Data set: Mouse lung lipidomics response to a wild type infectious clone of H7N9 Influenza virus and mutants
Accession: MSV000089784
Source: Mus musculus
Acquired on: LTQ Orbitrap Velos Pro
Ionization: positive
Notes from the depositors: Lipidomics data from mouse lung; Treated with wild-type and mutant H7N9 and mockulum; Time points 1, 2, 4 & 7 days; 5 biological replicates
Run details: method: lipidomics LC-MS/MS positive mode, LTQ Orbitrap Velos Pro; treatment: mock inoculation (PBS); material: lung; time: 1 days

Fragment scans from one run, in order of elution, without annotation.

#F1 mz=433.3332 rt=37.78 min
Peak;Peak m/z;relative abundance
1;83.0936;5
2;85.1203;46
3;99.0949;20
4;127.0423;95
5;141.0350;96
6;148.9714;8
7;167.1006;4
8;275.0881;100
9;289.0523;87
10;293.1674;64
11;307.1998;48
12;320.9368;17
13;322.8872;10
14;415.3605;4

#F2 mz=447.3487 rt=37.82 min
Peak;Peak m/z;relative abundance
1;99.0950;18
2;141.0071;70
3;148.9828;6
4;289.0577;100
5;307.1223;36
6;429.4007;14
7;430.9837;51
8;431.7463;5
9;447.3445;15

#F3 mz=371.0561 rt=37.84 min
Peak;Peak m/z;relative abundance
1;128.9722;13
2;147.0591;11
3;194.9622;21
4;241.0826;16
5;259.1221;46
6;268.7927;4
7;294.9340;13
8;311.0941;11
9;325.3394;4
10;326.2956;3
11;328.9700;100
12;329.8068;4
13;352.9845;26
14;355.0767;99

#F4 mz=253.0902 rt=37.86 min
Peak;Peak m/z;relative abundance
1;137.0763;4
2;151.0702;6
3;169.0769;6
4;175.0782;6
5;177.1589;4
6;189.2405;4
7;193.1349;16
8;195.0053;59
9;197.1257;8
10;207.1227;9
11;210.9901;74
12;217.1725;17
13;225.1934;5
14;235.1469;100

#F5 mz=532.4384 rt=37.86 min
Peak;Peak m/z;relative abundance
1;100.1122;100
2;103.1264;3
3;186.8135;5
4;210.9382;4
5;226.1924;4
6;340.8310;4
7;375.0040;4
8;375.1724;34
9;431.2347;27
10;487.2946;8

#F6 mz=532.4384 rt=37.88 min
Peak;Peak m/z;relative abundance
1;183.0997;5
2;402.3480;6
3;419.3200;6
4;431.3257;13
5;433.3706;74
6;451.4276;5
7;456.2621;5
8;469.2150;17
9;472.1478;9
10;475.1095;4
11;487.2755;100
12;497.3137;4
13;514.6286;44
14;515.4327;36

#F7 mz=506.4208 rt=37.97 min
Peak;Peak m/z;relative abundance
1;123.0905;3
2;155.0908;10
3;307.3470;4
4;403.1066;6
5;419.2571;6
6;443.2436;16
7;446.3346;4
8;447.3075;7
9;448.4233;3
10;461.2647;100
11;470.8901;3
12;488.3624;24
13;489.3849;18
14;490.4278;4

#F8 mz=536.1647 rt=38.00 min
Peak;Peak m/z;relative abundance
1;147.0657;5
2;149.0448;66
3;167.0553;13
4;221.0841;13
5;223.0633;10
6;225.0430;4
7;239.0942;7
8;281.0511;79
9;299.0617;100
10;326.9658;8
11;341.0178;11
12;344.9761;26
13;359.0284;14
14;415.0365;40

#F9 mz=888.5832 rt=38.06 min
Peak;Peak m/z;relative abundance
1;455.3993;43
2;456.3624;61
3;703.5493;100
4;800.5027;66
5;801.6084;69
6;828.6379;13
7;829.7136;20
8;830.7032;11
9;833.5244;13
10;843.6873;10
11;856.7671;22
12;857.7008;18
13;869.9791;11
14;870.6136;51

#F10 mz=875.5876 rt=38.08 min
Peak;Peak m/z;relative abundance
1;575.5734;8
2;577.5303;8
3;605.9906;10
4;691.5713;55
5;756.5376;8
6;789.5073;100
7;790.6263;26
8;791.5721;28
9;816.6860;15
10;831.6329;15
11;840.6438;8
12;842.6310;9
13;858.5537;42
14;859.7684;8

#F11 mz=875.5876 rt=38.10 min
Peak;Peak m/z;relative abundance
1;537.4384;8
2;552.5160;18
3;574.4011;8
4;690.7009;100
5;770.5439;26
6;787.5748;12
7;788.6165;31
8;789.5991;47
9;790.5857;20
10;816.5074;8
11;817.5714;11
12;830.5172;27
13;857.7194;46
14;858.5317;16

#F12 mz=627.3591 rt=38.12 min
Peak;Peak m/z;relative abundance
1;195.0156;18
2;269.2263;5
3;341.2695;100
4;543.1408;3
5;564.4675;6
6;569.3310;4
7;570.9225;4
8;582.4181;4
9;609.4212;12
10;610.4456;4

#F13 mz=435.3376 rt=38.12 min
Peak;Peak m/z;relative abundance
1;95.0856;4
2;98.9842;100
3;149.0231;15
4;150.0265;12
5;210.9501;7

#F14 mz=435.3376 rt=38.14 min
Peak;Peak m/z;relative abundance
1;85.0777;50
2;127.0844;61
3;128.0379;53
4;141.1310;58
5;142.1753;54
6;276.1200;77
7;277.1346;76
8;290.2366;50
9;291.2328;50
10;295.2017;53
11;322.9282;100
12;324.8947;41
13;417.3556;88
14;435.3382;54

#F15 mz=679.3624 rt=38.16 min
Peak;Peak m/z;relative abundance
1;297.2051;12
2;300.0205;17
3;491.3659;16
4;494.5938;16
5;549.4949;15
6;603.7830;14
7;616.5059;15
8;619.4096;22
9;621.3376;47
10;633.6824;23
11;634.4684;20
12;660.8306;22
13;661.5211;100
14;662.5270;51

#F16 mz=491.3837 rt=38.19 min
Peak;Peak m/z;relative abundance
1;343.3098;6
2;360.4404;6
3;403.1418;15
4;407.6552;6
5;410.1959;8
6;417.3702;6
7;433.1359;15
8;445.5262;26
9;446.4149;100
10;447.0906;7
11;455.5325;12
12;464.4996;7
13;473.4434;78
14;474.6823;6

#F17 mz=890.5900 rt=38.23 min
Peak;Peak m/z;relative abundance
1;606.3434;27
2;617.6333;17
3;651.6267;24
4;705.6224;100
5;792.5295;17
6;802.5741;35
7;803.6229;59
8;815.7006;18
9;842.3960;32
10;854.5427;16
11;858.9087;22
12;859.7142;20
13;872.8530;43
14;873.7010;17

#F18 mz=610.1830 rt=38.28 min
Peak;Peak m/z;relative abundance
1;149.0448;19
2;167.0552;5
3;221.0842;32
4;225.0427;3
5;239.0946;13
6;266.9993;7
7;281.0511;17
8;285.0097;37
9;299.0617;21
10;344.9760;7
11;355.0698;100
12;400.9848;15
13;415.0371;9
14;418.9955;8

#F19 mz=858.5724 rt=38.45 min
Peak;Peak m/z;relative abundance
1;91.0538;4
2;120.9661;11
3;136.9137;4
4;174.8033;4
5;184.0732;19
6;207.9977;100
7;330.0477;4
8;355.2605;4
9;651.5300;17
10;673.5156;39
11;679.5463;4
12;760.2908;4
13;770.4818;5
14;771.4881;56

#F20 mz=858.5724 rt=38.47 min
Peak;Peak m/z;relative abundance
1;207.9667;6
2;651.5240;8
3;671.6364;3
4;673.4932;100
5;771.5403;41
6;840.5192;11
7;858.5822;11

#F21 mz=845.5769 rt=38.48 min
Peak;Peak m/z;relative abundance
1;120.9656;3
2;163.1113;6
3;179.1072;6
4;184.0730;27
5;217.1586;19
6;219.1741;100
7;260.1646;7
8;346.1759;9
9;506.2330;7
10;662.4800;4

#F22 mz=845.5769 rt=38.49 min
Peak;Peak m/z;relative abundance
1;217.0569;9
2;219.0613;35
3;346.1065;21
4;507.3036;4
5;564.3212;100
6;576.3138;10
7;632.3347;71
8;660.6567;11
9;688.3044;13
10;744.5267;4
11;782.4257;5
12;786.3894;4
13;827.6560;7

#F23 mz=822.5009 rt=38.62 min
Peak;Peak m/z;relative abundance
1;164.0067;7
2;184.0732;11
3;219.1741;14
4;241.1561;3
5;282.1465;3
6;325.1519;7
7;368.1581;26
8;382.1738;6
9;386.1686;16
10;586.3243;34
11;601.3481;5
12;604.3351;14
13;766.4400;7
14;822.5029;100

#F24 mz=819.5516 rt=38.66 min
Peak;Peak m/z;relative abundance
1;337.2966;21
2;338.2881;17
3;339.3351;15
4;340.3109;19
5;433.2478;13
6;459.3709;16
7;481.2238;24
8;483.2785;7
9;578.2863;10
10;633.3772;13
11;634.5430;100
12;761.5719;7
13;787.6145;8
14;801.5977;23

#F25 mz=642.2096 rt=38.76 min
Peak;Peak m/z;relative abundance
1;149.0446;6
2;221.0844;3
3;223.0636;15
4;225.0420;3
5;237.0794;44
6;267.0012;4
7;281.0516;15
8;285.0099;29
9;299.0620;20
10;341.0181;9
11;355.0699;100
12;359.0296;15
13;371.1006;5
14;429.0872;6

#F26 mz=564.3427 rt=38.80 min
Peak;Peak m/z;relative abundance
1;219.1739;100
2;260.1640;29
3;346.1759;34

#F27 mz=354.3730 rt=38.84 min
Peak;Peak m/z;relative abundance
1;103.0560;100
2;175.0738;74
3;266.9564;24
4;309.2602;4
5;336.3411;8
6;337.2106;32

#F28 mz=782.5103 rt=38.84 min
Peak;Peak m/z;relative abundance
1;184.0732;58
2;219.1742;100
3;260.1644;53
4;303.1703;24
5;346.1762;36

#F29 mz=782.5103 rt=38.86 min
Peak;Peak m/z;relative abundance
1;184.0571;7
2;219.0983;4
3;260.1436;38
4;303.1790;6
5;346.1528;38
6;564.3826;100
7;641.6691;5
8;723.6095;5
9;764.5908;3

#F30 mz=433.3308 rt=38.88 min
Peak;Peak m/z;relative abundance
1;85.0911;30
2;99.0717;14
3;127.1020;64
4;141.1145;73
5;148.9632;9
6;275.1195;100
7;289.0819;100
8;289.7027;4
9;293.1401;24
10;307.2104;27
11;320.9785;3

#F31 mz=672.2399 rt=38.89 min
Peak;Peak m/z;relative abundance
1;223.0767;6
2;355.0706;35
3;356.0451;32
4;357.0157;54
5;371.1281;31
6;372.1078;23
7;373.0418;49
8;445.2490;11
9;446.2253;10
10;447.1056;32
11;579.2097;12
12;594.3005;14
13;595.1987;100
14;609.1461;22

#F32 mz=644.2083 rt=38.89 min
Peak;Peak m/z;relative abundance
1;223.0637;18
2;237.0791;43
3;238.0818;10
4;239.0758;16
5;281.0508;10
6;283.0492;13
7;285.0104;16
8;287.0061;12
9;299.0602;13
10;301.0589;12
11;355.0695;54
12;356.0700;36
13;357.0677;100
14;361.0264;11

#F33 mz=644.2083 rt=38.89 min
Peak;Peak m/z;relative abundance
1;223.0262;8
2;224.9822;4
3;355.1010;9
4;356.0829;6
5;357.0297;18
6;371.0927;14
7;372.0895;11
8;373.0980;28
9;445.1357;5
10;446.1783;4
11;447.2081;17
12;579.1251;5
13;595.1159;100
14;609.1975;16

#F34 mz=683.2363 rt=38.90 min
Peak;Peak m/z;relative abundance
1;498.4843;26
2;525.5052;23
3;559.4644;36
4;595.0578;21
5;607.5123;26
6;610.5027;16
7;619.5589;33
8;620.5848;39
9;624.6533;19
10;626.7645;17
11;627.5052;20
12;638.3633;100
13;665.1108;75
14;665.9138;33

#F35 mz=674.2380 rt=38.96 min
Peak;Peak m/z;relative abundance
1;356.1403;10
2;357.0789;31
3;358.0759;21
4;359.1126;23
5;372.0794;11
6;373.1182;35
7;374.1039;20
8;375.0930;25
9;447.1478;14
10;448.1492;9
11;449.1738;18
12;581.0285;11
13;597.0189;100
14;611.3051;17

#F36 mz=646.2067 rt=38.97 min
Peak;Peak m/z;relative abundance
1;225.0614;7
2;357.0401;16
3;358.1302;9
4;359.1057;14
5;372.0582;7
6;373.1609;23
7;374.0495;13
8;375.0880;21
9;447.1138;11
10;448.1064;8
11;449.1463;14
12;596.2576;15
13;597.0960;100
14;611.2651;20

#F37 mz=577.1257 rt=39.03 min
Peak;Peak m/z;relative abundance
1;220.9890;70
2;239.0846;23
3;265.2538;18
4;281.0131;34
5;295.1282;13
6;341.1996;10
7;355.0423;66
8;415.0835;47
9;445.1257;16
10;488.9660;26
11;516.8098;14
12;517.4568;23
13;559.2687;100
14;560.3984;25

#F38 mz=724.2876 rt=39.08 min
Peak;Peak m/z;relative abundance
1;361.4076;38
2;364.3004;72
3;365.3212;57
4;539.4091;28
5;583.5249;45
6;593.3446;21
7;625.7421;36
8;626.6125;24
9;643.5175;22
10;665.4634;36
11;666.5292;18
12;679.5896;49
13;706.6318;100
14;707.5847;48

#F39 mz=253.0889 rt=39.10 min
Peak;Peak m/z;relative abundance
1;109.1411;5
2;125.0552;5
3;141.1119;7
4;165.1526;4
5;168.9765;6
6;175.0026;5
7;193.0458;18
8;194.9610;63
9;197.0823;10
10;207.2286;18
11;210.9583;90
12;217.1730;24
13;225.1523;8
14;235.0959;100

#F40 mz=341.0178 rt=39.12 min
Peak;Peak m/z;relative abundance
1;123.0509;22
2;151.1690;16
3;267.1953;26
4;281.2260;90
5;283.1495;20
6;285.1957;28
7;295.2823;24
8;296.1791;20
9;299.1179;21
10;305.1865;30
11;322.2375;26
12;323.2019;100
13;324.8290;79
14;326.0643;25

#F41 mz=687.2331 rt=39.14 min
Peak;Peak m/z;relative abundance
1;343.1187;12
2;356.1326;20
3;429.1609;25
4;430.1102;51
5;431.1702;85
6;432.1324;100
7;589.4442;23
8;610.1119;14
9;624.5808;18
10;627.5198;24
11;642.2291;15
12;668.8784;17
13;669.5511;55
14;670.4595;19

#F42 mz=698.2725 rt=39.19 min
Peak;Peak m/z;relative abundance
1;221.0566;13
2;295.0825;19
3;335.3155;34
4;347.1492;15
5;364.3283;100
6;557.5168;16
7;574.7678;21
8;583.4651;15
9;600.6447;33
10;635.5046;29
11;637.5554;12
12;639.5795;63
13;653.4927;27
14;680.5215;63

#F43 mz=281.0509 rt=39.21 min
Peak;Peak m/z;relative abundance
1;104.9870;5
2;153.0835;4
3;169.0970;8
4;193.0978;5
5;207.0395;5
6;211.2357;5
7;221.1420;29
8;235.2087;4
9;237.1179;4
10;239.2561;6
11;245.2422;22
12;253.1623;5
13;263.1577;100
14;264.2514;8

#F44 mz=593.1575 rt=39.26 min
Peak;Peak m/z;relative abundance
1;194.9612;37
2;295.1853;20
3;355.0676;100
4;399.2457;29
5;462.5008;21
6;463.4229;22
7;531.5483;18
8;533.3657;39
9;535.3425;23
10;547.4791;20
11;574.5398;63
12;575.4751;54
13;576.6541;32
14;585.0486;26

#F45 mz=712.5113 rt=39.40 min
Peak;Peak m/z;relative abundance
1;245.2044;24
2;263.2733;27
3;302.3049;26
4;320.2475;26
5;361.2386;34
6;393.3238;35
7;449.3156;36
8;450.3613;26
9;455.3640;25
10;571.5265;48
11;575.5073;28
12;576.4824;100
13;667.4948;28
14;694.5283;56

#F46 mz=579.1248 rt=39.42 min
Peak;Peak m/z;relative abundance
1;221.0606;25
2;281.1742;19
3;282.9923;22
4;357.0775;52
5;417.1214;24
6;449.3711;21
7;461.3463;29
8;503.3628;21
9;519.4527;58
10;521.1987;61
11;543.3472;23
12;560.4747;86
13;561.5104;100
14;563.1226;43

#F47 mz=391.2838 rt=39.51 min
Peak;Peak m/z;relative abundance
1;113.0608;36
2;148.9196;92
3;166.9692;18
4;259.9691;3
5;261.0114;21
6;279.0942;100
7;373.3141;4

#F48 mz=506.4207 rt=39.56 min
Peak;Peak m/z;relative abundance
1;155.1092;9
2;303.2454;4
3;306.7519;4
4;409.2621;4
5;419.2976;5
6;443.2419;16
7;446.4524;9
8;448.2240;8
9;449.2380;5
10;461.3352;100
11;471.4525;4
12;488.4905;22
13;489.3704;6
14;490.4958;5

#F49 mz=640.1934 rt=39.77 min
Peak;Peak m/z;relative abundance
1;281.0050;96
2;296.9881;100
3;299.0155;21
4;355.1650;40
5;373.1371;17
6;455.4112;17
7;559.5397;10
8;577.5031;15
9;583.3955;20
10;584.3262;11
11;594.4941;20
12;595.1634;76
13;622.2228;44
14;623.3571;10

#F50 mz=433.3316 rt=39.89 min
Peak;Peak m/z;relative abundance
1;85.1127;26
2;99.1024;12
3;127.0763;44
4;141.0730;52
5;148.9238;12
6;275.0701;97
7;289.0716;100
8;293.1326;12
9;307.1446;14
10;320.8488;5
11;322.9183;4

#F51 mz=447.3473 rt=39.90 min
Peak;Peak m/z;relative abundance
1;85.0942;22
2;99.1093;13
3;141.0354;65
4;148.9815;8
5;167.0157;11
6;288.2140;7
7;289.1271;64
8;307.1762;100
9;429.3192;6
10;431.1333;14

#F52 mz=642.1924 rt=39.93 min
Peak;Peak m/z;relative abundance
1;223.0184;15
2;281.0168;14
3;283.0337;16
4;297.0626;12
5;298.9903;15
6;355.0626;46
7;357.0107;10
8;371.0319;63
9;445.1165;32
10;593.0554;100
11;596.5813;12
12;597.2646;26
13;607.2021;12
14;624.3653;11

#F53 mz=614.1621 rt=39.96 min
Peak;Peak m/z;relative abundance
1;281.0998;11
2;283.0500;17
3;297.0386;17
4;298.1072;9
5;299.1114;20
6;356.1543;9
7;357.0415;48
8;358.0622;17
9;359.0906;19
10;375.2060;9
11;551.5122;14
12;579.4183;9
13;596.6414;89
14;597.2701;100

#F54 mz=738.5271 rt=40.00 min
Peak;Peak m/z;relative abundance
1;198.9302;10
2;364.2889;11
3;375.2418;39
4;553.5377;24
5;566.6482;9
6;597.4625;100
7;639.4092;9
8;640.5766;14
9;657.4867;14
10;675.6046;25
11;693.4717;38
12;706.5303;10
13;720.5519;47
14;721.4352;10

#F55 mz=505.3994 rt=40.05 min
Peak;Peak m/z;relative abundance
1;282.0610;9
2;283.1076;15
3;305.2978;9
4;370.8940;9
5;405.3535;11
6;417.1263;14
7;431.4758;9
8;445.4322;16
9;447.2626;15
10;460.3861;54
11;487.4384;100
12;488.3388;34
13;489.0265;24
14;497.0645;9

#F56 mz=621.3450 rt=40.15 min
Peak;Peak m/z;relative abundance
1;161.0650;4
2;225.0349;16
3;229.0547;9
4;239.0486;17
5;281.1613;5
6;295.2329;3
7;337.2124;15
8;351.1998;5
9;415.1959;100
10;416.2298;8
11;433.1557;3
12;509.2191;7
13;565.3064;38
14;603.4820;4

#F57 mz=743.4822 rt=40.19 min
Peak;Peak m/z;relative abundance
1;194.9885;100
2;549.5570;72
3;571.5299;88
4;589.5479;11
5;725.5935;5

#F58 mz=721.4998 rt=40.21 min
Peak;Peak m/z;relative abundance
1;184.1069;43
2;184.9930;5
3;536.4652;7
4;578.7472;12
5;589.3702;7
6;621.5100;26
7;622.5029;100
8;623.5492;17
9;645.5795;8
10;661.5740;17
11;662.6549;6
12;676.6251;7
13;703.7266;35
14;704.6736;12

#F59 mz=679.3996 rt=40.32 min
Peak;Peak m/z;relative abundance
1;95.0150;6
2;109.0093;6
3;184.0724;17
4;260.1967;7
5;324.1752;6
6;415.1817;10
7;493.5223;6
8;552.2332;6
9;573.7635;7
10;578.4377;6
11;621.3455;100
12;632.8270;7
13;668.2592;6
14;675.5123;6

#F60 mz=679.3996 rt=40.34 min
Peak;Peak m/z;relative abundance
1;489.3559;4
2;581.5688;3
3;616.4631;8
4;619.3482;4
5;621.3297;100
6;633.7233;5
7;634.5015;3
8;661.4955;18
9;662.5142;12
